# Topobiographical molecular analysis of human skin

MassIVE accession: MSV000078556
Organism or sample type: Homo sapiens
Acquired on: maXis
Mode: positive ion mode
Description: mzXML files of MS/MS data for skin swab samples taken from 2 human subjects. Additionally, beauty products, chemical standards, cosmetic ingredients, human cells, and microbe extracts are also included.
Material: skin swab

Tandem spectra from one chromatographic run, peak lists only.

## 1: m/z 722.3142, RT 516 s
strong (>30%): 722.3239
medium (5-30%): 283.2613 177.0862 720.6296 719.5059 382.1071 381.1159 105.0338 275.2007 285.2648 291.1918 429.2970 718.3459 231.0595

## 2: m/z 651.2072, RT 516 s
strong (>30%): 337.1036
medium (5-30%): 338.1062 339.1061 365.1331 649.4337 648.4532
weak (<5%): 633.6558 250.1703 291.1851 283.1498 637.3725 204.1803 340.2336 379.9106

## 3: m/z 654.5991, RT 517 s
strong (>30%): 337.1025 338.1074
medium (5-30%): 654.6030 637.5973 636.5861 399.2341 401.2242 224.0923 579.4095 243.1541 298.2569 113.0953 270.2166 278.8638

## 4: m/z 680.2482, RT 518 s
strong (>30%): 365.1342 337.1035
medium (5-30%): 366.1388 338.1057
weak (<5%): 367.1397 283.2607 677.6086 676.6107 339.1116 243.1033 666.6259 335.1785 284.2693 307.2614

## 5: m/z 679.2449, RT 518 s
strong (>30%): 365.1334 337.1038
medium (5-30%): 366.1372 338.1051 283.2610 677.6223 367.1411
weak (<5%): 676.5981 339.1162 676.5471 284.2643 335.2187 231.1984 392.3846

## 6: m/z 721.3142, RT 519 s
strong (>30%): 721.3183
medium (5-30%): 177.0872 381.1077 411.3465 719.5008 105.0316 283.2626
weak (<5%): 337.1159 718.5046 178.0912 301.2100 213.1632 216.1109 271.1193

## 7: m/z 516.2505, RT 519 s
strong (>30%): 177.0900 105.0332
medium (5-30%): 178.0952 513.4189 378.1982 337.1013 377.1969 175.0163 266.0883 219.0464 359.2535 514.3148 264.2763 276.8255

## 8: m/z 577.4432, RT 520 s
strong (>30%): 577.4456 173.1512 568.9320
medium (5-30%): 569.4337 571.4073 569.9301 261.1100 575.3790 253.1917 570.4387 301.7244 243.1718 263.1259 227.1975

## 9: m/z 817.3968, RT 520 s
strong (>30%): 817.3988
medium (5-30%): 365.1275 177.0887 337.1036 808.6367 116.0918 151.1484 207.1254 799.4335 107.9641 188.9989 251.2089 255.1569 311.1805

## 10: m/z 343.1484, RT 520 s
strong (>30%): 163.0734 105.0325
medium (5-30%): 164.0748 106.0337 341.1891 301.1307 123.9339 169.1225 217.1937 201.1630 341.2611 227.1562 240.2300 261.1174

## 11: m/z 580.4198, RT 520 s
strong (>30%): 580.4222 577.4445 568.9309 577.9481
medium (5-30%): 578.4501 569.9297 571.9110 272.1974 173.1486 569.4364 571.4091 175.1312 298.7433 422.3427

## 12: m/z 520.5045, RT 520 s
strong (>30%): 177.0909 520.5063 264.2697 123.0479 284.2279 518.4011 178.0886 189.0973 231.1893 262.1497 502.4969 98.9788 105.0312 121.0645

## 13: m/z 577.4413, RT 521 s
strong (>30%): 577.4456 568.9327
medium (5-30%): 569.4346 571.4140 569.9360 173.1522 337.1061 571.9141 115.1115 231.1942 269.7154 365.1385 233.1703 298.7374

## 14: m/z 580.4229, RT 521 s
strong (>30%): 580.4268 577.9460 577.4427 568.9289
medium (5-30%): 578.4448 569.4372 569.9291 571.4067 571.9098 115.1115 173.1509 214.1534 233.1644 269.7164

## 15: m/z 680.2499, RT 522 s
strong (>30%): 365.1348 337.1043
medium (5-30%): 366.1381 338.1038 367.1398
weak (<5%): 677.4528 284.2609 141.1172 283.2631 676.6107 677.5877 243.1075 121.1042 543.4096

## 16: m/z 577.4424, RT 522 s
strong (>30%): 577.4460 569.4340
medium (5-30%): 568.9328 571.4128 569.9342 571.9146 173.1522 175.1337 356.7771 115.1090 117.0875 233.1735 328.2698 243.1787

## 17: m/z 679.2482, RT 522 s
strong (>30%): 365.1339 337.1021
medium (5-30%): 366.1360 283.2618 338.1070 676.6071 367.1407
weak (<5%): 339.1071 677.4601 677.5051 284.2622 383.1362 365.2055 677.6093

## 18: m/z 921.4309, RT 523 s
strong (>30%): 921.4202 677.9735 789.9917
medium (5-30%): 453.9489 319.9326 177.0891 247.9287 433.9415 341.9345 565.9626 790.9948 321.9267 545.9561 250.9099

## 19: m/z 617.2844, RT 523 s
strong (>30%): 617.2912 309.2759
medium (5-30%): 310.2794 600.5504 601.3242 337.1072 135.1204 305.1312 615.4983 598.5499 283.2600 295.2292 412.3935 297.2686

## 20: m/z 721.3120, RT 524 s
strong (>30%): 721.3163
medium (5-30%): 283.2596 177.0892
weak (<5%): 381.1109 719.6170 377.1922 178.0909 101.0566 105.0324 123.0407 718.6212 365.1346 717.6462 719.3945

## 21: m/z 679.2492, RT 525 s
strong (>30%): 365.1342 337.1040
medium (5-30%): 366.1368 283.2611 338.1054 676.6077
weak (<5%): 367.1384 185.1295 284.2620 675.4765 677.5179 677.5687 677.6125 208.8745

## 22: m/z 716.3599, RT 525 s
strong (>30%): 177.0892 377.1921 716.3608
medium (5-30%): 178.0932 378.1956 577.3019 713.3601 309.2776 105.0323 283.2669 578.3008 714.5330 281.2518 700.3383

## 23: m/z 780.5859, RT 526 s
strong (>30%): 780.5933 173.1479 778.6634 283.2609
medium (5-30%): 778.6855 365.1355 231.1935 284.2677 722.3137 223.2063 778.4699 298.2432 505.3415 117.0904

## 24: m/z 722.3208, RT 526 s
strong (>30%): 722.3243 283.2615
medium (5-30%): 720.6397 381.1064 177.0875 720.5204 105.0322 521.4114 239.1713 284.2628 706.6335 191.1012 719.6397 325.2061

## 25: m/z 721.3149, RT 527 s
strong (>30%): 721.3180
medium (5-30%): 177.0907 283.2605 105.0328 178.0903 381.1077 718.5886 284.2654
weak (<5%): 309.2825 243.1664 717.3643 382.0952 233.1787 299.2397

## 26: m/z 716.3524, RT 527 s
strong (>30%): 177.0893 105.0321 377.1930 716.3563 309.2792 178.0901 283.2587
medium (5-30%): 577.3000 291.1611 714.3798 713.3767 111.0422 281.2424 700.3453

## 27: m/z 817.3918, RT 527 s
strong (>30%): 817.3993
medium (5-30%): 365.1276 815.6236 814.5802 178.0931 274.1724 801.4242 495.2511 205.0789 441.2081 202.1128 423.2070 105.0343 177.1136

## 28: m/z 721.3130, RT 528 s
strong (>30%): 721.3181
medium (5-30%): 283.2624 177.0898 105.0328
weak (<5%): 717.6390 377.2027 717.3679 719.5697 378.1985 719.5930 718.5881 178.0914 411.3625 718.6039

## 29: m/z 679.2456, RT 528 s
strong (>30%): 365.1342 337.1032
medium (5-30%): 366.1357 283.2610 676.6044 338.1087 677.6157
weak (<5%): 367.1420 439.2026 231.2014 327.0764 663.4409 321.2420 440.2012

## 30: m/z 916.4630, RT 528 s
strong (>30%): 177.0894 916.4700 789.9861 377.1934 677.9739 565.9604
medium (5-30%): 341.9412 111.0428 321.9299 105.0333 238.9612 319.9249 201.1086 914.7148

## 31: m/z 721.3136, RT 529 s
strong (>30%): 721.3177
medium (5-30%): 283.2603 105.0331 177.0889 178.0927 378.1969
weak (<5%): 381.1095 377.2027 717.6332 719.5104 398.3778 284.2601 578.2956 719.6705

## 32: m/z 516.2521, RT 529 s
strong (>30%): 177.0891 105.0317
medium (5-30%): 377.1968 178.0953 123.0443 513.2632 109.1054 478.3112 477.3072 470.3484 499.2353 179.0903 325.2778 160.1338

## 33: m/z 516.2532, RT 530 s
strong (>30%): 177.0895
medium (5-30%): 377.1928 178.0949 105.0312 513.2631 477.3087 378.1972
weak (<5%): 514.2748 500.2286 179.0982 299.1810 141.1605 479.4159 123.0405

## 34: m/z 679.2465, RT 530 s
strong (>30%): 365.1338 337.1035 366.1372
medium (5-30%): 338.1051 283.2628 663.4509 676.6135 664.4561 439.2028 383.1409 327.0780 367.1407
weak (<5%): 677.6130 173.1524

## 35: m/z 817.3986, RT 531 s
strong (>30%): 817.3973
medium (5-30%): 365.1327 177.0879 599.2740 111.0452 366.1436 201.1099 178.0938 545.2269 506.3963 745.9304 799.4313 107.0879 465.3252

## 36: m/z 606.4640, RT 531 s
strong (>30%): 606.4639 173.1547
medium (5-30%): 598.4544 423.3535 597.9579 267.1555 600.9365 447.2973 337.1035 256.2344 386.7960 442.3535 115.1202 385.3038

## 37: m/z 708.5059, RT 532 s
strong (>30%): 365.1344
medium (5-30%): 366.1360 439.2000 708.5082 663.4501 383.1388 664.4575 327.0784
weak (<5%): 440.2080 367.1373 384.1453 706.6275 496.2670 363.2474

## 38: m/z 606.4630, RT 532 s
strong (>30%): 606.4677
medium (5-30%): 597.9519 598.4551 600.4348 117.0886 423.3535 365.1327 604.5571 269.7185 366.1348 175.1325 604.4615 115.1097
weak (<5%): 173.1509

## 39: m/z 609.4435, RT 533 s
strong (>30%): 606.9691 423.3601 606.4689 609.4472 607.4676 600.4319 411.3619 597.9504 598.4534 173.1522
medium (5-30%): 177.0907 201.1105 595.3034 607.4146

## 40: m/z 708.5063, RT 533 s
strong (>30%): 365.1345 366.1358
medium (5-30%): 663.4531 708.5095 439.2007 383.1409 664.4561 367.1343 327.0768 495.2632
weak (<5%): 706.5666 496.2646 328.0842 440.2032

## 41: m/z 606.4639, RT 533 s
strong (>30%): 606.4676 597.9529
medium (5-30%): 598.4528 173.1517 115.1101 598.9618 600.4297 600.9359 298.7347 255.2305 231.1925 365.1321 261.1049 599.4523

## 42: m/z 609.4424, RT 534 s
strong (>30%): 606.4640 606.9669 609.4430 607.4681 597.9498
medium (5-30%): 598.4565 173.1504 115.1101 241.1984 595.3040 411.3597 598.9582 231.1919 600.9265

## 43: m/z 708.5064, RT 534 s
strong (>30%): 365.1350 663.4504
medium (5-30%): 366.1386 383.1385 439.2029 327.0757 708.5099 495.2630 664.4562 440.2034 367.1404 496.2635 607.3871
weak (<5%): 705.5681

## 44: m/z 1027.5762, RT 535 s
strong (>30%): 365.1344
medium (5-30%): 366.1376 685.4282
weak (<5%): 664.4437 495.2607 1027.5884 440.2070 496.2726 686.4408 551.3191 367.1406 663.4506 175.1293 439.2078

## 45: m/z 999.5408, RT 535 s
strong (>30%): 337.1019
medium (5-30%): 338.1060 685.4313 686.4376 339.1075
weak (<5%): 335.1746 687.4360 496.2712 999.5537 997.7196 337.1970 309.2749 664.4875 177.0884

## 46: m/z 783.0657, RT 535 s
strong (>30%): 780.5941 781.0912 783.0727
medium (5-30%): 115.1102 366.1345 365.1376 337.1100 283.2595 772.5768 173.1534 781.4580 737.5038 781.3843 117.0904

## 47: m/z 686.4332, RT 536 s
strong (>30%): 686.4402
medium (5-30%): 243.1740 666.4662 683.4962 665.4619 117.0879 385.1470 384.1429 441.2143 328.0817 684.5217 266.8497 683.5330 261.7088

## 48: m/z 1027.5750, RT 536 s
strong (>30%): 365.1349
medium (5-30%): 366.1366 685.4349
weak (<5%): 663.4410 367.1350 686.4415 495.2601 496.2638 664.4534 367.1992 243.0949

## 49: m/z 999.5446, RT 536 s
strong (>30%): 337.1033
medium (5-30%): 338.1065 685.4355 686.4360
weak (<5%): 999.5373 339.1119 351.2531 200.8782

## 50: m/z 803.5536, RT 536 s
strong (>30%): 141.1126 112.0854
medium (5-30%): 733.5048 495.2639 383.1361 734.5082 142.1130 552.3370 365.1295 801.7054 244.1657 433.6618 800.5573 107.0941

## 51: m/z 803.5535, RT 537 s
strong (>30%): 141.1111 803.5597
medium (5-30%): 733.5066 495.2660 734.5076 112.0868 142.1113 439.1946 496.2657 283.2628 140.0691 735.4969 109.0971 145.9653

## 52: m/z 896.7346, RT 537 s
strong (>30%): 283.2602 896.7402
medium (5-30%): 284.2655 686.4412 239.2297 177.0899 233.0755 175.0164 894.7703 285.2617 233.1190 328.2536 894.7105 237.1156

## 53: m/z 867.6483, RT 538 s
strong (>30%): 867.6565
medium (5-30%): 173.1535 117.0916 115.1102 233.1738 365.1337 864.7118 865.6974 177.1365 327.7819 307.2720 234.1705 409.2567 823.7572

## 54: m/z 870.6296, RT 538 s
strong (>30%): 867.6542 868.1581 870.6381 868.6572 173.1528 115.1108
medium (5-30%): 231.1955 117.0939 174.1555 255.2300 101.0966 785.5564 365.1400 849.5834

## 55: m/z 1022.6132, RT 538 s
strong (>30%): 365.1340 663.4533
medium (5-30%): 495.2658 664.4565 685.4363 366.1403 496.2655 439.2006 551.3293 360.1777 1018.5013
weak (<5%): 440.2007 163.0748 497.2691

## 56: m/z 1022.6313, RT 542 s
strong (>30%): 365.1330
medium (5-30%): 663.4508 495.2612 664.4557 366.1416 551.3323 496.2666 685.4324 383.1351 686.4385 497.2841 440.1982 665.4454 439.1973

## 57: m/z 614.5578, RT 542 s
strong (>30%): 309.2757 177.0899 377.1933 401.2159 415.3423 201.1124 273.1652
medium (5-30%): 307.2586 612.4610 365.1396 596.5474 601.3235 167.1040 401.2637

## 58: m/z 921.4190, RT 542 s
strong (>30%): 921.4216 789.9915
medium (5-30%): 677.9736 177.0895 321.9294 105.0332 565.9598 261.1089 545.9537 309.2780 453.9478 545.2368 918.4777 433.9377

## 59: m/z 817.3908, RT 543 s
strong (>30%): 817.3975
medium (5-30%): 155.1261 201.1125 545.2264 695.3528 177.0872 365.1340 173.1485 547.2350 813.0919 813.5661 813.6310 175.1267 497.3681

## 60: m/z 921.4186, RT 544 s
strong (>30%): 921.4254
medium (5-30%): 677.9730 177.0878 789.9875 321.9243 565.9631 545.2298 105.0312 799.3838 250.9118 111.0455 566.9449 453.9480 599.2838

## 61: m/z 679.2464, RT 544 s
strong (>30%): 365.1336 663.4504 337.1035 439.2018 383.1390
medium (5-30%): 664.4587 327.0758 366.1377 338.1068 495.2639 607.3832 440.2062 665.4579 384.1419

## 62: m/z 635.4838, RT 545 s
strong (>30%): 635.4875
medium (5-30%): 283.2600 627.9756 627.4760 626.9752 632.5804 633.4828 173.1513 117.0879 231.1917 633.5280 337.1029 298.7360 633.2538

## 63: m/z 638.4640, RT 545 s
strong (>30%): 638.4672 635.4885 635.9893 636.4907
medium (5-30%): 627.4770 626.9785 173.1523 327.7588 115.1081 117.0886 629.9537 231.1952 627.9819 270.2145

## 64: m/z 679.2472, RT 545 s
strong (>30%): 365.1341 337.1042 663.4531
medium (5-30%): 366.1374 383.1396 439.2015 283.2620 664.4551 327.0761 495.2656 338.1035 665.4671 496.2681 677.6133

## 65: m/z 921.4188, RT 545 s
strong (>30%): 921.4232
medium (5-30%): 789.9877 677.9773 309.2782 433.9415 319.9361 105.0331 565.9567 790.9900 321.9274 177.0894 545.2327 599.2839 655.9711

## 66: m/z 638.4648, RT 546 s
strong (>30%): 635.4871 638.4675 635.9901
medium (5-30%): 636.4917 626.9738 173.1518 627.4771 627.9775 117.0897 115.1108 629.4451 175.1267 298.7410 231.1945

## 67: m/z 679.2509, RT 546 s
strong (>30%): 365.1337 337.1028 663.4517
medium (5-30%): 366.1385 283.2602 383.1380 439.2008 338.1073 677.6115 495.2657 664.4556 676.6093 367.1417 327.0770

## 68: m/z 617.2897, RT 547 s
strong (>30%): 617.2929 309.2768
medium (5-30%): 310.2836 601.3185 105.0276 615.5690 255.1913 269.2481 365.1274 597.5404 173.1522 291.2084 614.5677 117.0893

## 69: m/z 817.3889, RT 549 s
strong (>30%): 817.3974
medium (5-30%): 201.1080 273.1715 105.0337 365.1334 695.3871 813.6398 441.2135 545.2384 815.6132 123.0434 177.0911 814.6443 178.0912

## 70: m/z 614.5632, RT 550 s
strong (>30%): 309.2778
medium (5-30%): 614.5709 177.0891 273.1616 310.2801 401.2187 105.0324 129.0527 377.1921 599.4596 378.1945 269.7233 505.2518 473.3194

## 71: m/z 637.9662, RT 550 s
strong (>30%): 637.9644 635.9879 635.4881
medium (5-30%): 626.9755 231.1958 627.9783 627.4752 173.1529 117.0887 295.1918 630.4590 291.2178 115.1111 243.1757

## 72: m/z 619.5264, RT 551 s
strong (>30%): 617.2928 619.5240
medium (5-30%): 365.1350 377.1960 281.1422 201.1054 177.0917 295.1541 617.4365
weak (<5%): 399.1717 120.0821 311.2871 366.1600 113.0487

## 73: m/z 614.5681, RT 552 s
strong (>30%): 309.2775
medium (5-30%): 177.0902 415.3401 310.2797 377.1909 311.2837 401.2134 273.1711 111.0431 214.1571 601.3243 283.2670 416.3451 473.2715

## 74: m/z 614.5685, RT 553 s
strong (>30%): 309.2780 401.2144 310.2799
medium (5-30%): 415.3412 377.1904 614.5687 273.1690 177.0885 129.0558 307.2596 317.1677 308.2635 601.3151 293.1712

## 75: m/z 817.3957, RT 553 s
strong (>30%): 817.3969
medium (5-30%): 365.1333 814.6351
weak (<5%): 813.6431 814.5611 813.4404 815.6411 401.2106 814.1302 337.0941 273.1639 495.2614 813.5685 315.2374

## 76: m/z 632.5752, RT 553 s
strong (>30%): 283.2616 284.2646
medium (5-30%): 433.3494 615.5563 434.3660 173.1512 233.1723 267.8914 298.7283 533.8812 215.1650 97.1028 175.1325 327.7601

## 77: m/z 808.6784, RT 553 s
strong (>30%): 283.2617 808.6837 284.2625 173.1535
medium (5-30%): 177.0905 201.1075 577.2988 289.2306 273.1692 310.2878 504.8765 525.7354 806.1094 116.1132

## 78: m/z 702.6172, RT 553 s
strong (>30%): 365.1347 702.6219 309.2762
medium (5-30%): 310.2847 163.0731 323.2951 135.1135 377.1904 307.2580 141.1110 311.2918 105.0315 375.2204 269.2426

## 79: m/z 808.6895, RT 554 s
strong (>30%): 808.6855 283.2619
medium (5-30%): 231.1933 177.0870 804.7020 806.7151 805.6948 173.1529 289.2321 805.6295 284.2675 298.7446 233.1758 806.6102

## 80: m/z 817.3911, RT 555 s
strong (>30%): 817.3961
medium (5-30%): 177.0887 813.6520 441.2149 814.6494 365.1365 273.1708 815.0709 201.1107 309.2756 149.1312 814.1138
weak (<5%): 189.1300 577.3070

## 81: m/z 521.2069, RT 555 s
strong (>30%): 521.2129
medium (5-30%): 177.0991 226.9494 352.8981
weak (<5%): 383.2468 256.1740 363.1870 105.0362 191.1807 378.1992 111.0473 337.1012 475.3846 518.3036

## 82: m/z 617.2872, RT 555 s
strong (>30%): 617.2903 309.2763
medium (5-30%): 310.2824 415.3414 311.2842 602.3181 597.5414 283.2589 615.5685 201.1127 598.5461 615.4064 247.1696 614.5713

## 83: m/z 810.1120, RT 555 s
strong (>30%): 283.2619 810.1202
medium (5-30%): 284.2643 401.2171 177.0886 173.1529 601.3312 201.1068 255.1472 807.5824 273.1631 808.4948 413.3690 231.1942

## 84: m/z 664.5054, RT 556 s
strong (>30%): 664.5064
medium (5-30%): 655.9860 175.1294 661.5992 662.5046 656.4915 371.2376 231.1921 662.6047 117.0865 661.4797 661.9857 662.1680 337.1107

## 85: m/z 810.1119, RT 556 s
strong (>30%): 283.2613 810.1154
medium (5-30%): 284.2660 177.0894 401.2175 377.1937 173.1503 273.1664 807.6162 201.1122 577.2938 231.1965 233.1684 365.1306

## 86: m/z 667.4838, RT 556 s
strong (>30%): 664.5063 667.4910 665.0128 665.5079 173.1546 665.5667
medium (5-30%): 115.1110 665.9799 270.2198 167.1015 233.1761 323.1905 663.5576 353.0767

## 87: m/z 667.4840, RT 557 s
strong (>30%): 667.4901 664.5105 665.0087 665.5055
medium (5-30%): 663.5502 665.5659 173.1506 115.1102 656.4955 369.2596 231.1943 427.3094 175.1327 117.0887

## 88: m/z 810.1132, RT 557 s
strong (>30%): 283.2618 810.1151
medium (5-30%): 284.2655 117.0883 377.1937 115.1095 807.5583 175.1315 231.1964 201.1112 806.7139 273.1676 401.2172 285.2697

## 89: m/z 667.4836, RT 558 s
strong (>30%): 667.4899 664.5101 665.0109 665.5126
medium (5-30%): 655.9978 117.0889 656.4986 115.1114 173.1513 233.1727 269.7199 231.1944 658.9708 663.5558

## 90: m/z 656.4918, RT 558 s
strong (>30%): 309.2783 656.5006
medium (5-30%): 311.2949 401.2265 310.2725 653.5212 338.1099 174.1522 231.1887 402.2367 654.4415 283.2594 337.1024 307.2608

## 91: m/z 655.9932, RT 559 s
strong (>30%): 309.2775 338.1066 655.9972 337.1036 173.1509
medium (5-30%): 298.7336 307.2650 269.7234 653.5119 308.2653 339.1100 652.5201 232.1989 327.7606
